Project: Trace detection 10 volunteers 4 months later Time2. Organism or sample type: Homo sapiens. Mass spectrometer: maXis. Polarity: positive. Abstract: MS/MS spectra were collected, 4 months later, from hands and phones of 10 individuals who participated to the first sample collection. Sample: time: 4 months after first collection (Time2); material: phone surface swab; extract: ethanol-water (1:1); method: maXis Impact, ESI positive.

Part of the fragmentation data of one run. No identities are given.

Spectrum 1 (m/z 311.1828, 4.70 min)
105.0741 = 6
123.0859 = 7
135.1219 = 8
148.1235 = 6
157.1013 = 13
163.1120 = 7
175.1506 = 9
177.0839 = 7
177.1342 = 7
179.0012 = 8
194.0924 = 8
195.0307 = 8
207.0017 = 6
207.1105 = 10
213.1398 = 7
221.1634 = 7
227.2154 = 6
231.2055 = 6
236.1115 = 6
243.1758 = 10
245.0352 = 6
265.1195 = 6
269.0616 = 10
271.1460 = 6
275.1969 = 6
278.1370 = 9
281.1356 = 9
283.1178 = 6
288.9271 = 6
293.1167 = 9
293.2120 = 6
294.2114 = 6
303.1504 = 7
309.2023 = 13
309.2342 = 7
311.1819 = 100

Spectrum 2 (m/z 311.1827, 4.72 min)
80.8983 = 10
121.1044 = 9
123.0438 = 7
135.0779 = 8
145.0464 = 10
149.0209 = 7
150.0943 = 9
171.0163 = 7
178.0598 = 7
183.0632 = 7
187.1000 = 7
191.0929 = 12
192.9516 = 6
199.0590 = 6
221.0538 = 8
222.1796 = 9
225.1095 = 8
226.1186 = 8
232.0708 = 11
240.2393 = 7
255.1341 = 7
256.2479 = 7
265.1064 = 7
266.2483 = 8
271.1416 = 8
273.1838 = 7
275.1445 = 10
275.2072 = 8
289.1537 = 9
291.1776 = 7
292.1530 = 10
293.1847 = 6
300.1603 = 8
309.1258 = 10
309.2073 = 7
311.1855 = 100

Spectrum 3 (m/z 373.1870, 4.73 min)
89.0245 = 17
107.0931 = 17
115.0368 = 15
123.0836 = 13
133.0615 = 18
135.1172 = 26
145.1016 = 13
149.0963 = 25
151.0883 = 17
155.0753 = 16
167.0703 = 15
170.1144 = 14
173.0798 = 28
175.0952 = 16
184.0689 = 16
187.1490 = 14
211.0702 = 15
223.1061 = 18
238.1064 = 19
262.0885 = 14
282.2310 = 16
283.2516 = 14
315.1768 = 20
324.1218 = 13
327.1673 = 14
329.2079 = 14
345.1362 = 13
346.1760 = 14
347.7106 = 17
348.1078 = 14
351.1556 = 14
353.1847 = 13
354.2990 = 13
355.2738 = 14
371.2724 = 14
373.1841 = 100

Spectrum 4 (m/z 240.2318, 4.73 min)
76.0419 = 10
82.0210 = 4
87.0414 = 11
97.1115 = 10
123.0814 = 10
135.1172 = 6
139.9907 = 9
148.9626 = 4
152.1445 = 7
174.1511 = 4
175.1505 = 9
179.0304 = 2
181.1055 = 4
181.1617 = 6
183.1790 = 7
186.1159 = 8
187.9995 = 6
189.1610 = 7
189.8788 = 6
193.1314 = 6
206.0206 = 5
207.0703 = 4
208.1112 = 8
212.1906 = 6
215.9264 = 5
217.1153 = 8
218.0988 = 3
220.0991 = 6
221.0715 = 10
222.2211 = 5
227.0503 = 7
230.0741 = 7
231.1288 = 8
236.1083 = 8
236.1420 = 6
240.2334 = 100

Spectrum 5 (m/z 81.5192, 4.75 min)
79.0157 = 100

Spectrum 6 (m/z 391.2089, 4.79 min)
109.1002 = 6
121.0415 = 6
139.1091 = 8
145.0464 = 6
145.9923 = 7
148.1912 = 7
152.0046 = 6
155.0872 = 11
180.1105 = 5
185.0098 = 7
187.1109 = 7
189.1117 = 5
191.0791 = 7
194.8694 = 5
213.1687 = 7
225.1709 = 5
228.0650 = 8
228.9525 = 5
229.1122 = 6
245.1379 = 8
249.1333 = 5
315.1238 = 7
322.2435 = 6
337.1598 = 6
350.0638 = 7
350.1494 = 6
352.1707 = 6
353.1537 = 6
367.2149 = 7
369.1395 = 6
372.1703 = 7
373.1859 = 7
373.2164 = 7
375.2571 = 6
389.1374 = 8
391.2106 = 100

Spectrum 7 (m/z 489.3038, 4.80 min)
99.0450 = 14
105.0598 = 14
125.0899 = 10
131.0831 = 12
133.1006 = 12
155.1020 = 10
157.0887 = 10
159.1107 = 18
163.1501 = 11
165.0929 = 11
166.0891 = 14
175.1347 = 14
176.1396 = 11
181.1242 = 12
230.1254 = 12
235.0850 = 10
237.1922 = 11
245.0662 = 10
245.1815 = 12
287.1234 = 10
303.1988 = 10
310.1761 = 10
315.1273 = 20
330.1583 = 10
401.1836 = 11
413.2657 = 18
423.1901 = 10
426.0363 = 14
436.2097 = 11
463.6844 = 10
466.2635 = 10
469.2335 = 11
477.3297 = 10
487.2245 = 36
487.2891 = 34
489.3051 = 100

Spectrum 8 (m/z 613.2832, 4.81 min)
95.0474 = 6
102.0622 = 6
124.0746 = 6
125.0942 = 6
129.0561 = 5
137.0929 = 5
155.0746 = 6
166.0843 = 5
187.1053 = 5
214.1752 = 5
236.1325 = 6
245.1469 = 6
258.1562 = 5
260.0784 = 6
261.2319 = 5
278.0104 = 5
279.8385 = 7
302.1735 = 6
318.1264 = 6
326.0339 = 5
333.1988 = 5
369.1734 = 5
388.2580 = 5
406.2190 = 5
431.9880 = 5
440.7265 = 6
462.1808 = 6
467.2045 = 6
495.3005 = 5
537.2836 = 6
579.3513 = 5
606.3724 = 6
611.2713 = 10
611.3261 = 10
611.3953 = 5
613.2838 = 100

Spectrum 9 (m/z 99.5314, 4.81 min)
88.9286 = 59
90.9026 = 100
91.0241 = 86
97.0055 = 76

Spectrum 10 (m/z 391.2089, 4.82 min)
95.0513 = 19
99.0429 = 35
99.0825 = 18
105.0698 = 22
113.0601 = 19
121.0435 = 24
150.0307 = 18
154.1219 = 17
159.1205 = 15
189.1224 = 21
191.0981 = 15
191.1477 = 24
223.1058 = 20
227.1250 = 15
236.0561 = 22
236.1295 = 25
237.1459 = 24
252.1323 = 21
267.1775 = 18
275.1739 = 17
276.0858 = 17
295.0991 = 16
311.0948 = 16
315.1234 = 26
317.2254 = 16
319.1104 = 20
319.1922 = 20
335.1452 = 17
339.1575 = 20
354.1974 = 20
359.2002 = 21
375.2206 = 18
389.1172 = 19
389.2112 = 19
389.2860 = 16
391.2096 = 100

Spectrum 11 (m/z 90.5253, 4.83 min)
79.0174 = 87
79.0472 = 9
87.9983 = 21
88.0223 = 100

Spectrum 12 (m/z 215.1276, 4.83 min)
79.0543 = 13
88.9492 = 14
104.0443 = 18
105.0548 = 100
106.0492 = 10
121.1021 = 13
123.0607 = 11
125.1053 = 8
127.9776 = 14
148.0941 = 17
161.1276 = 7
165.0210 = 11
169.9766 = 11
170.0985 = 15
171.0655 = 19
173.0914 = 14
174.9896 = 16
175.0844 = 17
175.9017 = 14
179.1500 = 21
185.0041 = 13
185.0946 = 16
193.0841 = 14
197.1706 = 6
206.1117 = 19
211.0352 = 11

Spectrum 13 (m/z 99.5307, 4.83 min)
79.0189 = 97
88.0282 = 100
90.0016 = 91
97.0270 = 82

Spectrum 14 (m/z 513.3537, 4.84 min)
107.0909 = 5
118.0856 = 8
155.1067 = 7
161.0947 = 6
167.1035 = 8
169.0981 = 6
177.1100 = 5
192.1036 = 6
193.1892 = 6
195.0998 = 6
197.1231 = 6
206.1746 = 6
233.1327 = 6
241.1251 = 6
260.1457 = 6
275.1771 = 6
287.1162 = 7
287.1577 = 5
288.2808 = 5
324.2037 = 6
343.0683 = 5
368.7222 = 6
389.0818 = 6
414.2507 = 6
420.2020 = 5
427.1536 = 5
441.1735 = 5
470.8075 = 5
477.8465 = 6
508.2372 = 7
510.2087 = 6
511.2567 = 8
511.2919 = 8
511.2979 = 11
511.3329 = 15
513.3533 = 100

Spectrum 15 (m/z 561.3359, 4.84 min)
114.1015 = 13
143.1041 = 15
149.0887 = 12
168.1084 = 12
171.1045 = 15
172.1030 = 14
188.1083 = 14
192.1063 = 13
215.0554 = 12
227.1330 = 14
249.1861 = 13
253.1888 = 15
254.1460 = 13
259.1367 = 14
277.1383 = 14
341.2645 = 14
345.2577 = 13
349.1606 = 14
362.1331 = 13
373.1955 = 19
395.4870 = 15
397.2244 = 18
398.2147 = 19
403.2585 = 13
421.2716 = 13
424.4883 = 13
427.2467 = 17
438.6940 = 16
443.2912 = 16
480.4952 = 16
508.0084 = 17
510.9957 = 14
525.2743 = 17
535.2878 = 16
559.3249 = 100
561.3387 = 87

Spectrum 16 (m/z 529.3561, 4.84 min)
107.0868 = 9
124.0768 = 8
137.0998 = 10
139.0502 = 8
140.1438 = 9
159.0979 = 9
171.1045 = 8
177.0941 = 9
186.0830 = 9
194.1197 = 8
223.1533 = 9
227.1352 = 8
230.0737 = 10
248.1003 = 8
263.1201 = 9
299.1470 = 8
307.1791 = 9
320.1599 = 10
329.2157 = 11
330.1433 = 8
330.2144 = 12
332.1569 = 8
335.7064 = 8
340.1862 = 8
344.1972 = 9
377.2703 = 9
414.2730 = 9
428.2320 = 8
441.2076 = 9
467.2548 = 8
467.2694 = 9
482.3820 = 11
509.3191 = 9
526.3146 = 11
527.2443 = 30
527.3304 = 100

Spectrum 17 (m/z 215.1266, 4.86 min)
95.0838 = 38
104.0524 = 36
105.0551 = 100
109.1064 = 43
121.0671 = 30
125.9795 = 36
133.9652 = 29
133.9813 = 49
136.0788 = 38
145.0583 = 40
151.9652 = 35
156.9639 = 15
174.1746 = 24
175.0266 = 28
175.1267 = 40
179.1474 = 60
186.0560 = 11
193.1094 = 42
198.1585 = 38
199.1290 = 32

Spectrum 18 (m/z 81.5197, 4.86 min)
79.0172 = 100
79.5136 = 100
79.6092 = 33

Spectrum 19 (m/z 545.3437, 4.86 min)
97.1016 = 13
100.0775 = 14
129.0516 = 12
135.0754 = 19
165.0621 = 13
192.1065 = 12
247.1391 = 12
261.1389 = 18
277.1427 = 12
339.2310 = 18
341.2002 = 17
343.1866 = 14
345.2020 = 12
362.2432 = 12
367.1192 = 12
373.2184 = 12
387.2191 = 13
389.2038 = 12
401.2212 = 14
411.2604 = 12
415.2319 = 19
429.2607 = 64
482.7537 = 13
485.2862 = 14
487.3022 = 15
507.2465 = 14
507.9949 = 20
511.3145 = 12
525.3208 = 12
529.2838 = 13
542.1895 = 16
542.3211 = 19
542.3538 = 14
543.2610 = 15
543.3273 = 92
545.3415 = 100

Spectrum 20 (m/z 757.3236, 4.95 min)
107.0911 = 3
155.0674 = 3
188.0951 = 3
200.2289 = 3
214.0619 = 3
249.1396 = 3
258.3039 = 4
286.1296 = 3
288.2983 = 3
324.8498 = 3
363.1951 = 3
370.1554 = 4
395.1648 = 5
396.1672 = 5
412.2652 = 3
413.1770 = 4
429.1312 = 3
435.1383 = 3
439.1922 = 4
445.1001 = 3
527.3483 = 3
541.2219 = 6
541.2963 = 3
542.2467 = 4
567.2387 = 5
585.2408 = 10
611.2593 = 8
660.7375 = 3
680.2785 = 3
692.4111 = 3
754.4875 = 3
754.9501 = 4
755.3161 = 6
755.4733 = 3
755.6339 = 4
757.3248 = 100

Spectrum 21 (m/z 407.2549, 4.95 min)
79.0545 = 6
93.0481 = 6
95.0457 = 6
99.0866 = 6
101.0936 = 5
102.0665 = 6
121.0398 = 38
121.1001 = 6
122.0393 = 8
129.0508 = 6
133.1026 = 5
137.0652 = 6
139.0481 = 8
141.1234 = 5
149.1304 = 5
155.0798 = 6
161.1301 = 5
165.1007 = 5
185.0099 = 5
198.0860 = 6
201.9872 = 5
202.1287 = 5
205.1932 = 8
219.1810 = 6
276.1095 = 6
295.1920 = 6
312.7263 = 6
321.2049 = 5
369.4342 = 8
377.3214 = 6
387.1537 = 5
387.3025 = 6
389.2434 = 34
390.2363 = 14
405.2138 = 6
407.2563 = 100

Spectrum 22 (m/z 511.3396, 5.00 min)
124.0793 = 6
127.1709 = 8
134.0598 = 6
144.0750 = 6
157.1213 = 6
158.1082 = 7
162.0869 = 7
192.1151 = 6
199.1322 = 8
213.1689 = 6
217.1185 = 6
221.1131 = 6
227.1764 = 6
233.0786 = 6
241.0855 = 6
258.0800 = 6
270.8110 = 7
278.8545 = 7
314.2238 = 6
353.2325 = 13
366.9978 = 7
367.1542 = 11
373.1772 = 6
391.1385 = 6
395.2387 = 6
397.1600 = 6
428.2760 = 8
457.0065 = 7
466.7841 = 6
467.2485 = 7
490.1726 = 8
495.7578 = 7
508.8421 = 6
509.3432 = 12
509.8144 = 6
511.3417 = 100

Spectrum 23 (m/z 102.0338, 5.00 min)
75.0887 = 37
77.9313 = 17
79.0155 = 72
82.0246 = 12
88.0246 = 100
88.0489 = 9
90.0018 = 49
91.0233 = 34
97.0245 = 79

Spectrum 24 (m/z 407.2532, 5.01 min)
93.0616 = 20
121.0408 = 48
121.0651 = 20
123.0373 = 19
139.0495 = 28
171.0321 = 20
173.0839 = 31
185.0235 = 25
202.9359 = 22
207.0705 = 23
209.1174 = 20
227.1524 = 21
228.0953 = 22
239.0842 = 21
249.1679 = 24
257.1505 = 25
283.1447 = 22
284.1838 = 23
294.1330 = 23
300.1640 = 20
329.1829 = 24
341.2396 = 23
345.2475 = 21
346.2429 = 22
348.9899 = 21
360.1370 = 24
365.1130 = 20
365.2119 = 20
366.2243 = 23
385.1215 = 24
389.2375 = 40
392.2049 = 20
403.1435 = 24
405.2451 = 37
405.6849 = 21
407.2534 = 100

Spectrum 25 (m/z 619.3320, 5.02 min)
101.0583 = 35
102.0625 = 14
111.0430 = 30
129.0564 = 66
136.1232 = 13
147.0646 = 20
155.1072 = 20
171.1024 = 13
183.1016 = 28
184.1124 = 16
201.1118 = 96
202.1131 = 13
210.1174 = 17
219.1247 = 18
228.8053 = 16
249.1265 = 14
255.1625 = 23
278.8081 = 16
294.2560 = 15
329.1599 = 27
337.2260 = 13
345.2106 = 13
347.1587 = 13
401.2201 = 71
403.2156 = 13
419.2184 = 18
491.2738 = 16
529.2632 = 77
530.2686 = 40
547.2775 = 24
601.3160 = 100
602.3590 = 18
603.3488 = 20
611.3289 = 16
617.3670 = 17
619.3268 = 24

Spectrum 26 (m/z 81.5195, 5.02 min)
79.0171 = 100
79.4887 = 4
80.0130 = 19

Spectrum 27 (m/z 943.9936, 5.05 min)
195.0697 = 31
213.1022 = 32
231.0565 = 29
265.1489 = 25
288.2917 = 26
292.1330 = 28
310.1975 = 32
320.1110 = 26
357.1371 = 28
379.1950 = 27
412.1725 = 28
414.9894 = 30
425.1992 = 25
447.2358 = 27
449.1992 = 27
509.3025 = 27
511.3256 = 33
527.3166 = 31
541.1985 = 30
553.7487 = 29
562.3568 = 27
590.7786 = 32
601.3270 = 26
617.0452 = 26
638.4557 = 26
638.5111 = 27
658.3050 = 25
663.2161 = 34
678.3026 = 26
737.3752 = 26
770.6983 = 30
827.4763 = 26
890.4480 = 27
925.5465 = 29
940.4459 = 35
943.9944 = 100

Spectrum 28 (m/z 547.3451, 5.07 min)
139.0716 = 4
155.0934 = 5
161.0976 = 4
171.1374 = 6
177.1130 = 4
218.1136 = 3
229.1514 = 3
232.1465 = 4
249.1458 = 4
261.1360 = 6
263.1465 = 4
300.1466 = 3
302.1878 = 4
309.1011 = 4
343.2386 = 4
345.1327 = 4
345.2066 = 9
353.1949 = 4
357.1904 = 4
370.1728 = 4
375.2212 = 4
403.2672 = 4
425.2727 = 4
427.2203 = 3
429.2685 = 7
442.4754 = 4
443.1538 = 4
445.1923 = 3
465.2200 = 4
471.2772 = 4
487.3271 = 4
513.3178 = 4
513.7898 = 4
522.7241 = 4
545.3406 = 18
547.3443 = 100

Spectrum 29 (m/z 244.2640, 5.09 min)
93.0230 = 9
95.0843 = 13
105.0760 = 13
118.9198 = 8
121.1022 = 8
133.0683 = 14
155.9706 = 8
161.0671 = 7
183.0550 = 9
190.0899 = 11
191.0377 = 12
203.1426 = 13
205.0447 = 9
213.8869 = 8
222.0964 = 11
225.1170 = 11
226.2501 = 7
227.1431 = 10
233.1026 = 10
244.2632 = 100

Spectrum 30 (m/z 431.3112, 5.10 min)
107.0902 = 13
133.0622 = 31
143.1018 = 14
173.0818 = 16
173.1203 = 17
174.0748 = 14
175.1082 = 15
185.0124 = 15
201.1562 = 15
211.0758 = 16
212.9914 = 18
217.1485 = 21
230.2497 = 29
254.2469 = 100
258.1308 = 14
272.1255 = 13
273.1750 = 28
299.2813 = 17
303.0668 = 15
313.1928 = 24
333.2208 = 18
336.6919 = 15
337.2107 = 14
339.2970 = 14
356.1442 = 17
371.2031 = 13
385.2210 = 17
387.2253 = 20
397.2109 = 15
406.7231 = 14
410.2265 = 15
411.2940 = 14
414.2997 = 16
415.2690 = 14
416.1936 = 24
429.2597 = 41

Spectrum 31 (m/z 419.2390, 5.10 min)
94.0817 = 42
111.0462 = 60
129.0516 = 45
149.0184 = 44
153.0934 = 44
154.9359 = 42
156.0726 = 47
182.0520 = 45
183.0900 = 41
193.1174 = 48
210.1516 = 44
224.1029 = 42
229.1160 = 48
233.1512 = 46
244.1820 = 43
262.1651 = 100
271.1414 = 44
277.7982 = 47
286.0787 = 57
290.1459 = 45
291.1400 = 52
309.2233 = 46
320.1566 = 49
327.2279 = 61
348.2021 = 97
348.6982 = 42
356.2193 = 50
366.7114 = 57
381.7058 = 44
387.2275 = 46
401.2302 = 48
402.2438 = 57
404.2425 = 48
417.2082 = 60
417.2560 = 70
419.2436 = 91

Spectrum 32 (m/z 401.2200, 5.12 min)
101.0598 = 12
111.0432 = 30
129.0538 = 46
129.0757 = 11
130.0542 = 20
137.1326 = 11
138.0581 = 11
147.1150 = 12
183.1010 = 56
195.0444 = 11
201.1135 = 53
205.1189 = 9
230.2493 = 10
239.0901 = 10
255.1531 = 23
257.0736 = 12
275.0685 = 12
278.1401 = 12
284.1600 = 10
287.1166 = 14
289.1198 = 10
292.1091 = 11
308.2338 = 11
311.1549 = 10
329.1592 = 21
333.2246 = 11
341.2135 = 10
345.1584 = 12
356.1294 = 11
360.6732 = 13
367.1919 = 10
383.2448 = 11
389.1294 = 11
399.1954 = 10
399.2673 = 11
401.2161 = 100

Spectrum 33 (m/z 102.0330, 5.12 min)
79.0169 = 83
81.9020 = 9
82.0191 = 16
82.9283 = 7
88.0231 = 100
88.0806 = 8
88.1198 = 3
91.0286 = 36
95.0262 = 19
97.0285 = 74
100.0360 = 35

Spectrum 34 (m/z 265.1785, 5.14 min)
123.0152 = 22
124.9609 = 9
136.0651 = 19
147.1924 = 9
148.9408 = 11
157.0888 = 13
161.0774 = 20
164.0411 = 15
164.9038 = 19
170.0859 = 32
184.0933 = 26
185.0478 = 24
187.0321 = 34
188.9175 = 20
189.1629 = 21
202.0918 = 36
207.0933 = 29
213.0729 = 29
220.1464 = 23
224.0734 = 12
225.0904 = 33
225.1471 = 16
225.1740 = 15
228.1493 = 28
230.1889 = 32
237.1493 = 32
246.1392 = 32
246.2454 = 12
247.1702 = 51
248.1711 = 32
254.1116 = 23
255.1501 = 34
265.1771 = 100

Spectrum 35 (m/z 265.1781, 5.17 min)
106.0720 = 31
125.0921 = 41
149.1376 = 40
180.0998 = 18
186.0317 = 16
190.2272 = 31
191.2359 = 33
192.0956 = 42
193.1037 = 42
193.1507 = 49
214.1142 = 62
221.2165 = 37
223.1150 = 53
234.0791 = 54
237.0757 = 26
238.1402 = 42
239.0932 = 13
242.0163 = 46
246.1463 = 56
247.1663 = 51
248.0850 = 16
249.1425 = 45
249.2556 = 27
255.1436 = 12
265.1767 = 100

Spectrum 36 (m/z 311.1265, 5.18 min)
99.0786 = 7
109.0295 = 7
137.0954 = 7
142.9393 = 57
144.9371 = 7
159.1156 = 7
165.0903 = 6
167.1063 = 7
173.1283 = 9
183.1763 = 7
184.1661 = 6
197.0787 = 7
199.1544 = 6
206.2063 = 6
209.0510 = 5
218.1311 = 9
227.0682 = 4
232.2557 = 5
239.1886 = 6
241.0667 = 7
249.2179 = 5
253.1068 = 5
253.2873 = 5
255.1404 = 9
263.1399 = 7
270.3262 = 7
276.1158 = 5
287.1368 = 7
292.2550 = 7
293.2732 = 9
294.2112 = 6
299.1405 = 8
302.6791 = 4
305.1285 = 5
309.2054 = 6
311.1262 = 100

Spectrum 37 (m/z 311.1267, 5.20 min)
101.0576 = 2
109.0961 = 2
111.0882 = 2
133.1029 = 2
135.1242 = 2
135.9838 = 2
142.9387 = 11
155.0500 = 3
160.9435 = 2
165.0904 = 2
183.1754 = 2
187.1328 = 2
203.1428 = 2
219.1376 = 3
227.2063 = 3
229.1935 = 2
238.1525 = 2
247.1049 = 2
263.0851 = 2
265.2167 = 3
269.1594 = 2
271.2581 = 2
274.0793 = 2
276.2218 = 2
277.2150 = 2
288.0718 = 2
292.2279 = 2
293.2154 = 2
293.2392 = 2
294.2830 = 2
298.1948 = 2
302.1981 = 3
307.1761 = 2
308.7058 = 2
309.1945 = 3
311.1268 = 100

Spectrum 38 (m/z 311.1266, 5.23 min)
101.0615 = 4
109.1023 = 4
113.0983 = 1
117.1425 = 4
123.1101 = 1
125.0899 = 4
142.9372 = 19
143.9388 = 3
144.9338 = 3
160.9460 = 2
178.8733 = 1
182.0790 = 5
191.1066 = 2
193.1258 = 4
198.1250 = 3
201.1054 = 4
220.2113 = 4
239.1270 = 3
247.2206 = 4
271.1678 = 3
273.1805 = 3
291.1945 = 3
292.2007 = 3
292.7384 = 2
293.1744 = 3
293.2187 = 3
308.7932 = 2
309.1920 = 3
311.1276 = 100

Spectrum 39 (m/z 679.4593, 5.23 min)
166.0865 = 3
185.0829 = 3
189.0542 = 2
205.1246 = 2
206.0806 = 3
209.1374 = 2
227.0443 = 2
230.2508 = 4
245.0755 = 3
268.2616 = 3
269.1039 = 2
276.1556 = 4
280.8785 = 2
288.1596 = 2
311.2496 = 2
315.1627 = 3
338.0959 = 2
341.2172 = 2
351.7227 = 2
367.2205 = 2
389.2708 = 3
425.2110 = 2
427.0597 = 3
498.2731 = 2
500.2297 = 2
518.0342 = 2
550.3251 = 2
556.1953 = 2
595.2490 = 4
656.4213 = 2
659.4332 = 2
665.3645 = 3
676.4626 = 2
677.3514 = 3
677.4084 = 4
679.4573 = 100

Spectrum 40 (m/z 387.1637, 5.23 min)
97.0977 = 18
106.0863 = 19
115.0858 = 18
136.9211 = 94
136.9556 = 23
154.9304 = 20
156.9615 = 17
157.0912 = 18
168.0622 = 17
186.0969 = 22
192.8761 = 22
204.9650 = 16
207.1047 = 22
213.1455 = 17
228.9013 = 17
257.0992 = 18
261.1872 = 18
267.0965 = 16
293.0450 = 20
305.1064 = 63
306.1122 = 16
311.1267 = 26
323.1231 = 63
325.1114 = 21
326.8705 = 19
330.1727 = 17
335.8893 = 16
341.1289 = 100
343.1265 = 27
343.1700 = 22
344.2843 = 18
348.0744 = 17
359.1354 = 39
364.1411 = 46
366.1701 = 19
367.9055 = 20
